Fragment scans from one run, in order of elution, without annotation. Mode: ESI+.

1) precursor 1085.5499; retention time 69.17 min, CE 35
(336.626,0.44), (424.479,0.40), (935.521,1.00)

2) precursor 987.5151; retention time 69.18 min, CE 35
(441.055,0.28), (453.099,0.50), (805.649,0.77), (837.551,0.81), (901.046,0.21), (904.308,0.91), (952.320,1.00)

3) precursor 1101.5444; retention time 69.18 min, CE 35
(585.702,0.44), (801.499,0.12), (911.102,1.00), (1042.857,0.28), (1083.298,0.43)

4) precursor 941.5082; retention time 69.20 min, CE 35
(421.185,0.66), (439.096,0.42), (567.674,0.27), (579.339,0.31), (597.471,1.00), (617.404,0.19), (760.796,0.21), (779.094,0.14), (795.028,0.52), (922.599,0.29)

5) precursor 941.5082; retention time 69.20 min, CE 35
(449.692,1.00), (548.574,0.18), (796.700,0.13), (829.723,0.71), (856.565,0.68), (910.708,0.29)

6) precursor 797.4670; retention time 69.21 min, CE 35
(423.300,0.39), (424.459,0.16), (441.308,0.49), (442.279,0.21), (581.382,0.17), (582.349,0.09), (599.361,1.00), (600.355,0.47), (617.056,0.25), (618.136,0.12)

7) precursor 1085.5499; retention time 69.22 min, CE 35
(644.461,0.24), (742.292,1.00), (899.851,0.63), (984.224,0.95)

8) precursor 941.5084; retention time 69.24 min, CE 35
(439.376,0.97), (457.413,0.28), (579.233,0.25), (597.396,1.00), (615.118,0.51), (794.502,0.47), (795.458,0.56), (855.550,0.49), (880.544,0.25), (923.582,0.47)

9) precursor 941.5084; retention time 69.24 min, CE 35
(269.170,0.20), (404.392,0.19), (440.676,0.21), (523.171,0.13), (779.209,1.00), (779.987,0.38), (788.367,0.99), (796.181,0.38), (801.621,0.17), (906.632,0.21)

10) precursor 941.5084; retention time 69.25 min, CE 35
(423.822,0.06), (425.918,0.07), (617.197,0.19), (645.498,0.18), (753.713,0.11), (770.365,0.11), (791.497,0.35), (796.815,1.00), (824.424,0.15)

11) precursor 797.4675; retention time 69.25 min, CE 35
(423.409,0.56), (424.472,0.53), (441.329,0.73), (442.361,0.62), (581.477,0.17), (582.294,0.33), (599.512,0.75), (600.386,1.00), (617.141,0.14), (618.266,0.11)

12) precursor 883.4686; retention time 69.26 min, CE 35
(395.274,0.58), (423.283,1.00), (490.285,0.56), (599.335,0.24), (695.087,0.75), (725.525,0.51), (795.531,0.28), (863.508,0.60), (864.649,0.95), (868.272,0.36)

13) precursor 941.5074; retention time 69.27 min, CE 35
(421.359,0.21), (439.225,0.35), (597.425,0.31), (615.456,0.12), (779.312,0.22), (795.055,1.00), (854.517,0.11), (901.726,0.15), (922.730,0.09), (924.674,0.36)

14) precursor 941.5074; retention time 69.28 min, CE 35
(601.116,0.27), (615.836,0.50), (761.823,0.71), (796.124,0.80), (852.002,0.40), (855.727,0.52), (889.177,1.00), (904.070,0.12)

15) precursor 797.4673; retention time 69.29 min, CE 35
(423.417,0.41), (424.392,0.22), (441.296,0.48), (442.403,0.32), (581.381,0.18), (582.475,0.17), (599.311,1.00), (600.414,0.57), (617.062,0.19), (618.148,0.15)

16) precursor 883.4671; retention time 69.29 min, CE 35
(381.205,0.37), (412.088,0.13), (459.758,0.15), (642.452,0.38), (689.284,0.27), (697.872,0.19), (728.727,0.14), (754.248,0.28), (846.504,1.00), (865.225,0.55)

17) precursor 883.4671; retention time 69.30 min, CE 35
(374.237,0.31), (407.500,0.18), (424.837,0.37), (582.604,1.00), (672.513,0.55), (687.604,0.58), (818.290,0.20), (825.595,0.17), (848.655,0.45), (866.064,0.31)

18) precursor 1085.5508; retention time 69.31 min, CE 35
(507.088,0.96), (663.041,1.00), (725.236,0.47), (757.100,0.33), (830.507,0.84), (951.623,0.26), (979.416,0.48), (994.965,0.73)

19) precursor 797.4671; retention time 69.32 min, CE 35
(405.316,0.07), (423.287,0.35), (441.361,0.48), (581.318,0.15), (599.277,1.00), (617.032,0.11), (779.194,0.05)

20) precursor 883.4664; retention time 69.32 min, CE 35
(383.154,0.55), (441.358,0.44), (475.087,0.64), (692.034,0.85), (697.813,0.69), (721.072,1.00), (781.104,0.79), (816.782,0.36), (847.307,0.42), (864.851,0.91)

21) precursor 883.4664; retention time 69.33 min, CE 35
(618.134,0.38), (677.373,0.27), (683.478,0.49), (740.700,0.30), (816.156,0.15), (862.918,1.00)

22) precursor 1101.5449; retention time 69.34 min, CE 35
(856.745,0.10), (888.421,0.18), (907.952,0.11), (936.249,0.18), (1063.974,1.00)

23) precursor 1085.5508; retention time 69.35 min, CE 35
(368.981,0.40), (622.053,0.16), (835.588,1.00), (971.275,0.43)

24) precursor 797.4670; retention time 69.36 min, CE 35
(405.344,0.09), (421.422,0.03), (423.423,0.47), (441.269,0.61), (581.431,0.24), (598.029,0.03), (599.363,1.00), (617.191,0.13), (634.645,0.02), (635.353,0.03)

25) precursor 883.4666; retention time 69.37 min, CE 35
(407.746,0.79), (508.373,0.61), (600.583,0.35), (730.512,1.00), (743.430,0.43), (809.872,0.64), (822.178,0.90), (834.308,0.82), (848.677,0.42), (866.067,0.37)

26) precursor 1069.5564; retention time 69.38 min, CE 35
(764.489,0.63), (953.242,0.24), (1056.745,1.00)

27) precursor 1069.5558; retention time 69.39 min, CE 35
(442.217,0.26), (936.604,1.00), (1023.530,0.38)

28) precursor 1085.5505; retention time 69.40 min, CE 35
(675.517,0.75), (919.610,1.00), (966.740,0.94)

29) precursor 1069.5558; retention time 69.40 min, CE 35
(317.670,0.96), (705.723,0.34), (735.641,1.00), (857.679,0.18), (894.508,0.56), (929.718,0.50), (986.770,0.74)

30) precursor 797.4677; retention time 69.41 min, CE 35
(351.369,0.03), (365.427,0.03), (405.430,0.09), (423.346,0.51), (441.381,0.70), (458.120,0.02), (581.364,0.19), (599.244,1.00), (616.893,0.15), (778.440,0.03)

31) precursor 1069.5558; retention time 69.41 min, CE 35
(411.477,0.64), (417.753,0.46), (430.991,0.13), (538.258,0.18), (618.367,0.17), (857.416,0.19), (952.229,0.41), (1053.707,1.00), (1057.304,0.66), (1059.601,0.36)

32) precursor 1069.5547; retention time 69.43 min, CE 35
(580.636,0.89), (711.424,1.00), (886.626,0.75)

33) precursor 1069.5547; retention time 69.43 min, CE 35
(785.895,0.50), (913.363,1.00), (1034.482,0.28)

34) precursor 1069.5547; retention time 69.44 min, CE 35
(447.375,0.58), (528.144,1.00), (1022.677,0.24), (1035.569,0.35)

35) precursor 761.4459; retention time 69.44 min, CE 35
(298.019,0.24), (501.512,0.50), (526.867,0.23), (603.633,1.00), (715.447,0.37), (725.256,0.21), (735.205,0.37), (743.545,0.83), (744.564,0.34)

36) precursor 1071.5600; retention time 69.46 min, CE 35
(575.751,0.90), (613.466,1.00), (679.630,0.67), (849.117,0.52)

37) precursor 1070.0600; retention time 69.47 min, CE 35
(465.395,0.39), (531.974,0.47), (549.681,0.60), (616.626,1.00), (725.159,0.36), (979.394,0.59), (1026.767,0.56)

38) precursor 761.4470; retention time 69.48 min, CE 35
(220.876,0.13), (283.231,0.30), (432.374,0.12), (507.058,0.14), (542.401,0.19), (617.329,0.57), (644.449,0.13), (725.366,0.24), (743.351,0.71), (744.493,1.00)

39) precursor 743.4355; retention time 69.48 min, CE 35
(417.095,0.58), (423.362,0.19), (473.338,0.36), (563.466,1.00), (599.964,0.36), (699.291,0.33), (724.986,0.57)

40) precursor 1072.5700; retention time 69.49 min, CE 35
(789.356,0.37), (999.790,1.00)

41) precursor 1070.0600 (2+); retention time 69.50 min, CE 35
(1890.247,0.34), (1902.607,0.13), (1938.710,0.19), (1965.633,0.15), (1973.205,0.73), (1976.736,1.00), (1978.939,0.19), (1993.026,0.53), (1995.328,0.72), (1996.428,0.19)

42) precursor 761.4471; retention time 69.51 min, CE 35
(258.787,0.12), (309.066,0.33), (575.366,0.11), (582.519,0.17), (607.647,0.62), (649.780,0.23), (701.414,0.38), (741.867,0.50), (743.274,1.00)

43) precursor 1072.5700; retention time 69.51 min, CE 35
(582.519,0.82), (677.589,0.69), (1005.244,1.00)

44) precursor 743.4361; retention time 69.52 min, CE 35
(261.841,0.55), (291.978,1.00), (353.243,0.61), (599.542,0.97), (661.342,0.79), (708.448,0.18), (725.093,0.25)

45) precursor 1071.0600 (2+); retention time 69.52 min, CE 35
(1861.421,0.22), (1904.274,0.11), (1905.298,0.12), (1948.053,0.25), (1951.371,0.13), (1969.909,0.29), (1988.523,0.64), (1989.672,0.18), (1992.181,1.00), (1999.841,0.35)

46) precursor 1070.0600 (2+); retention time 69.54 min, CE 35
(1884.401,0.48), (1903.986,0.21), (1933.381,0.22), (1949.370,0.32), (1951.339,0.14), (1972.685,0.15), (1974.413,0.27), (1975.733,0.30), (1988.988,0.37), (1995.906,1.00)

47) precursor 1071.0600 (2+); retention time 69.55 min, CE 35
(1856.823,1.00), (1893.230,0.52), (1901.215,0.71), (1915.169,0.89), (1937.637,0.62), (1940.176,0.96), (1955.150,0.62), (1956.376,0.93), (1970.919,0.83), (1995.800,0.81)

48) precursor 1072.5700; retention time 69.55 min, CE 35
(377.047,1.00), (668.041,0.64)

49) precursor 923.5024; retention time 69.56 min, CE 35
(348.171,1.00)

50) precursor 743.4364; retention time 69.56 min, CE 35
(466.420,0.72), (524.575,0.24), (599.258,1.00), (664.156,0.53), (715.607,0.80)

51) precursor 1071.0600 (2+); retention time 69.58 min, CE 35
(1913.247,1.00), (1947.396,0.31), (1949.122,0.81), (1960.405,0.26), (1966.487,0.52), (1984.475,0.16), (1992.744,0.26), (1996.447,0.74), (1997.600,0.51), (1998.592,0.20)

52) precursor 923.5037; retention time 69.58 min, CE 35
(666.681,1.00)

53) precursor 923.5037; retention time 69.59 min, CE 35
(536.351,1.00)

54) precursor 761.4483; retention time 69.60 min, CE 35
(415.998,0.23), (726.823,1.00)

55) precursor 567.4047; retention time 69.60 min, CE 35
(180.789,0.22), (249.171,0.22), (288.938,0.25), (351.139,0.20), (359.280,0.18), (360.139,0.27), (423.436,1.00), (507.223,0.25), (519.486,0.59), (549.377,0.56)

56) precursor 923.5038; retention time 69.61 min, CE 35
(923.411,1.00)

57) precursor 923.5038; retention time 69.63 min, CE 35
(252.767,0.28), (382.920,0.93), (413.192,0.81), (633.558,0.24), (721.711,0.13), (799.789,1.00), (816.120,0.72)

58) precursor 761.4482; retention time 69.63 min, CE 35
(357.145,0.34), (728.333,1.00)

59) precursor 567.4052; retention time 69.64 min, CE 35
(181.098,0.12), (269.252,0.17), (307.192,0.07), (362.989,0.09), (405.789,0.09), (423.244,1.00), (496.490,0.09), (525.826,0.06), (537.418,0.06), (549.251,0.43)

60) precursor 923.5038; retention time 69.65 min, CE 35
(517.033,0.22), (689.603,0.22), (706.610,1.00), (748.394,0.10), (760.511,0.52), (781.233,0.19), (835.500,0.30), (889.215,0.37), (906.479,0.72)

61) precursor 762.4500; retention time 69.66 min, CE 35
(626.780,0.58), (630.431,1.00)

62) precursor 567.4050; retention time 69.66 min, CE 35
(181.056,0.42), (296.050,0.45), (383.165,0.16), (407.380,0.90), (423.510,0.43), (457.333,0.64), (523.245,0.60), (524.591,0.13), (549.295,1.00)

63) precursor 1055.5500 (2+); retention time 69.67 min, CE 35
(1874.065,0.16), (1927.872,1.00), (1943.610,0.09), (1962.524,0.07), (1966.923,0.04), (1972.434,0.04), (1974.183,0.05), (1983.325,0.07), (1983.956,0.22), (1998.171,0.16)

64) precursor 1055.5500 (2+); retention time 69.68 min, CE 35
(1870.683,0.09), (1886.525,0.06), (1919.457,0.06), (1920.856,1.00), (1952.750,0.15), (1977.350,0.23), (1980.441,0.08), (1984.451,0.85), (1994.310,0.06), (1998.925,0.27)

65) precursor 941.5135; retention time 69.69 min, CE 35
(941.772,1.00)

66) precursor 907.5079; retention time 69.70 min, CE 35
(243.885,1.00)

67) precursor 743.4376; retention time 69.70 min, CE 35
(406.817,0.12), (424.386,0.45), (491.467,0.10), (567.487,0.12), (599.265,0.27), (600.377,1.00), (626.668,0.09), (641.696,0.11), (649.452,0.13), (726.121,0.35)

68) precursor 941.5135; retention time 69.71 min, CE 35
(715.341,0.29), (780.480,0.96), (837.516,1.00), (855.126,0.83)

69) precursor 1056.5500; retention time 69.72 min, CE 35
(578.780,0.28), (844.140,0.32), (967.621,1.00)

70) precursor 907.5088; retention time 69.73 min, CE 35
(331.518,1.00), (405.593,0.26), (516.272,0.38), (584.755,0.51), (724.929,0.47)

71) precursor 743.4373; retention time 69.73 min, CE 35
(217.200,0.12), (228.169,1.00), (423.382,0.12), (479.027,0.06), (600.536,0.31), (641.305,0.17), (661.566,0.09), (669.917,0.04), (726.030,0.21), (726.682,0.16)

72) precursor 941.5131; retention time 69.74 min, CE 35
(404.542,0.56), (766.236,1.00)

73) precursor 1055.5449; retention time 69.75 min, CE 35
(301.914,1.00), (316.602,0.69), (866.637,0.22), (958.710,0.53)

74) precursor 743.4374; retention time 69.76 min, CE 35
(298.334,0.10), (389.206,0.10), (405.277,0.33), (406.306,0.14), (411.059,0.09), (524.377,0.14), (567.340,0.13), (599.666,0.36), (600.513,1.00), (725.882,0.09)

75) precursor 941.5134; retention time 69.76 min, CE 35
(361.129,1.00), (419.287,0.13)

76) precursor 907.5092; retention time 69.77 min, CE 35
(278.512,0.67), (497.250,0.41), (713.309,1.00), (715.020,0.69)

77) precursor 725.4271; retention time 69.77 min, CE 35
(363.402,0.02), (499.720,0.02), (572.320,0.02), (581.355,1.00)

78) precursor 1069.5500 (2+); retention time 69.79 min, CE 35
(1841.986,0.17), (1846.180,0.14), (1855.978,0.40), (1951.526,0.16), (1958.842,0.36), (1962.222,0.16), (1973.249,0.20), (1978.179,0.22), (1987.501,1.00), (1997.830,0.30)

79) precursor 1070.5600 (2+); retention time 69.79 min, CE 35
(1919.186,0.42), (1935.475,1.00), (1936.985,0.21), (1947.154,0.28), (1950.881,0.45), (1965.605,0.08), (1967.960,0.65), (1968.673,0.11), (1976.674,0.49), (1985.101,0.34)

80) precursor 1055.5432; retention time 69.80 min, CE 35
(827.531,1.00)

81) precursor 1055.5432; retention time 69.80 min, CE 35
(706.084,1.00), (751.703,0.17)

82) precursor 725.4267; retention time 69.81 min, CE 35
(365.399,0.04), (405.435,0.04), (581.354,1.00)

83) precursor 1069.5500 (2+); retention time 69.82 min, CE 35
(1798.596,0.09), (1824.864,0.06), (1925.477,0.07), (1938.499,0.07), (1939.752,0.05), (1964.261,0.26), (1978.135,0.34), (1988.352,0.04), (1991.548,1.00), (1994.573,0.08)

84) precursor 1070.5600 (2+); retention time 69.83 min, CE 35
(1872.563,0.10), (1878.084,0.13), (1897.991,0.25), (1943.181,0.78), (1955.490,0.08), (1957.962,0.25), (1975.049,0.28), (1983.503,0.12), (1989.029,1.00), (1995.573,0.11)

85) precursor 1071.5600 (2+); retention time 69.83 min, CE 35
(1869.444,0.43), (1885.929,0.32), (1930.845,1.00), (1939.480,0.54), (1944.514,0.52), (1948.787,0.17), (1984.501,0.23), (1987.276,0.22), (1991.907,0.20), (1998.904,0.30)

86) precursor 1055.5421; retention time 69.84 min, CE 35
(460.919,0.14), (815.685,0.36), (981.673,0.74), (995.330,1.00)

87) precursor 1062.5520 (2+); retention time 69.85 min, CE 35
(1915.550,0.15), (1942.744,0.69), (1947.823,0.19), (1956.698,0.16), (1958.033,0.33), (1964.979,0.14), (1979.688,1.00), (1992.132,0.44), (1998.159,0.11), (1999.541,0.47)

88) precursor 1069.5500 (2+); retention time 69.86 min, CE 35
(1834.108,0.70), (1871.346,0.94), (1891.023,1.00), (1909.414,0.10), (1927.565,0.17), (1935.019,0.09), (1976.773,0.10), (1982.713,0.21), (1993.282,0.10), (1996.411,0.64)

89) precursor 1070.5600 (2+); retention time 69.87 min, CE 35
(1819.109,0.14), (1878.029,0.33), (1884.186,0.20), (1914.899,0.19), (1915.699,0.10), (1950.177,0.10), (1965.574,0.50), (1966.540,0.84), (1981.596,1.00), (1985.438,0.78)

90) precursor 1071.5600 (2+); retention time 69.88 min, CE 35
(1915.178,0.03), (1934.127,0.05), (1942.892,0.06), (1947.871,0.04), (1951.963,0.12), (1967.782,0.02), (1969.255,1.00), (1972.080,0.20), (1989.843,0.05), (1991.387,0.33)

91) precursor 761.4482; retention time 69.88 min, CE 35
(742.979,1.00)

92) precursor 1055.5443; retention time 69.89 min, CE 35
(727.443,1.00)

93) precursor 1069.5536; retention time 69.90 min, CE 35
(833.081,0.20), (844.134,0.37), (855.609,0.48), (856.506,0.59), (894.838,1.00)

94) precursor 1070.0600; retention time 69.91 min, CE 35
(327.280,0.14), (531.261,0.40), (581.336,0.57), (584.552,0.61), (675.206,0.68), (712.853,0.40), (725.071,0.85), (742.772,0.22), (923.193,1.00), (1051.901,0.58)

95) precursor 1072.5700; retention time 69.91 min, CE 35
(587.644,0.12), (858.353,0.32), (936.511,0.36), (1003.480,1.00)

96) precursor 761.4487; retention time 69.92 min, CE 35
(491.230,1.00)

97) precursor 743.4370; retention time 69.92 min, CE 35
(209.141,0.31), (269.253,0.80), (581.203,0.25), (583.740,0.27), (584.592,0.21), (588.465,1.00), (599.286,0.66), (697.469,0.25), (725.253,0.27), (735.350,0.30)

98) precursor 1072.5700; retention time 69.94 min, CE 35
(474.611,1.00)

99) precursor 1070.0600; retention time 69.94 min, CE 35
(287.170,0.10), (423.454,0.16), (567.216,0.96), (581.400,1.00), (585.229,0.11), (706.408,0.23), (725.135,0.67), (743.325,0.38), (923.148,0.64), (950.700,0.07)

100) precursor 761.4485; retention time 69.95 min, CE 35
(744.744,1.00)

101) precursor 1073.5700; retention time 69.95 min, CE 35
(968.815,1.00), (1065.149,0.88)

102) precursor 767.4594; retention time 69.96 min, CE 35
(441.169,1.00), (620.320,0.31), (723.934,0.86)

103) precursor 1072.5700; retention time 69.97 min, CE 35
(660.543,1.00), (786.953,0.58)

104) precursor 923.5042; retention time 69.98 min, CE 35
(365.422,0.07), (405.390,0.27), (423.330,0.82), (441.076,0.06), (549.175,0.06), (567.085,0.57), (581.420,0.64), (599.356,0.21), (725.189,1.00), (743.167,0.30)

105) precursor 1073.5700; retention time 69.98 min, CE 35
(567.261,0.54), (604.315,1.00)

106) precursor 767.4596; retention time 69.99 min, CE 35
(427.249,0.32), (613.554,0.92), (720.949,1.00)

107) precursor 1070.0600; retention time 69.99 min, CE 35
(405.281,0.16), (423.313,0.40), (548.933,0.19), (566.830,0.57), (581.279,0.22), (724.733,0.11), (725.360,0.90), (731.355,0.09), (760.410,0.10), (923.229,1.00)

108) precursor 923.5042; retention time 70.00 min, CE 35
(405.345,0.23), (423.455,0.85), (441.221,0.09), (566.325,0.08), (567.103,0.57), (581.404,0.71), (584.892,0.12), (599.344,0.27), (725.140,1.00), (742.987,0.24)

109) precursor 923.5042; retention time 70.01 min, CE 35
(405.485,0.12), (423.262,0.74), (424.366,0.12), (566.989,0.60), (581.354,0.67), (582.373,0.15), (599.058,0.11), (725.148,1.00), (726.068,0.12), (742.947,0.35)

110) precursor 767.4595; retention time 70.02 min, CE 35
(689.812,0.85), (749.803,1.00)

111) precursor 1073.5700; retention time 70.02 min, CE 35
(391.179,0.71), (566.209,1.00)

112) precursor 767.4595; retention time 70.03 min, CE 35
(226.315,0.63), (486.229,1.00), (573.218,0.83)

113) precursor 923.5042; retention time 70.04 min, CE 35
(365.321,0.08), (405.415,0.23), (423.385,1.00), (441.294,0.06), (549.126,0.08), (566.986,0.60), (581.433,0.79), (599.404,0.21), (725.147,0.90), (743.038,0.24)

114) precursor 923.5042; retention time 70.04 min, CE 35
(423.440,0.57), (424.353,0.58), (549.097,0.20), (567.202,0.47), (568.061,0.44), (581.384,0.53), (582.628,0.29), (599.494,0.22), (725.258,0.35), (726.192,1.00)

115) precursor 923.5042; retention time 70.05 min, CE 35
(423.413,0.47), (424.308,0.64), (425.426,0.67), (567.699,0.30), (569.213,0.40), (581.819,0.36), (582.473,0.75), (583.470,0.66), (726.206,0.48), (727.276,1.00)

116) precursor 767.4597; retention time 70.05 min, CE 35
(209.992,0.33), (451.545,1.00), (578.373,0.65), (627.532,0.51)

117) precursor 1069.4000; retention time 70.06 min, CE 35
(541.393,1.00)

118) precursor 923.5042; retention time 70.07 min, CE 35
(423.353,0.39), (424.494,0.66), (567.000,0.55), (568.007,0.24), (581.354,0.38), (582.440,0.28), (600.162,0.17), (725.194,0.22), (726.141,1.00), (743.302,0.17)

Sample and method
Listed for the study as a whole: food metagenome, blank sample
Acquired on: LTQ-FT (Thermo Fisher Scientific)
Sample: organism: food metagenome; food: Tofu
Dataset: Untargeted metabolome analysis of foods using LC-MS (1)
